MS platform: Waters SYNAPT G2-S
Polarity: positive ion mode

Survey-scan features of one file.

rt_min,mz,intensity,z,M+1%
0.38,311.165,2.8e3,-,-
0.38,437.193,2.5e3,-,-
0.38,143.071,2.4e3,-,-
0.38,657.201,2.4e3,-,-
0.38,324.142,2.4e3,-,-
0.38,351.063,2.2e3,-,-
0.38,358.857,2.1e3,-,-
0.38,219.048,1.8e3,-,-
0.38,116.973,1.8e3,-,-
0.38,311.891,1.7e3,-,-
0.38,538.810,1.5e3,-,-
0.38,311.187,1.4e3,-,-
0.40,265.118,7.1e5,1,13
0.40,615.263,5.1e4,1,33
0.40,257.090,3.0e4,1,14
0.40,235.108,2.9e4,1,15
0.40,381.096,1.5e4,-,-
0.40,205.097,1.4e4,1,13
0.40,263.103,6.9e3,-,-
0.40,655.202,5.0e3,-,-
0.40,289.116,4.5e3,-,-
0.40,124.040,4.3e3,-,-
0.40,419.051,4.1e3,-,-
0.40,221.092,3.4e3,-,-
0.40,110.061,2.8e3,-,-
0.40,333.105,2.8e3,-,-
0.40,328.891,2.3e3,-,-
0.40,299.045,2.2e3,-,-
0.40,383.046,2.2e3,-,-
0.40,553.226,2.1e3,-,-
0.40,193.097,2.0e3,-,-
0.40,332.852,2.0e3,-,-
0.40,303.153,1.7e3,-,-
0.40,172.934,1.5e3,-,-
0.41,234.884,1.9e3,-,-
0.41,264.873,1.7e3,-,-
0.43,232.891,2.4e3,-,-
0.43,339.157,1.5e3,-,-
0.43,506.814,1.3e3,-,-
0.45,265.179,1.6e3,-,-
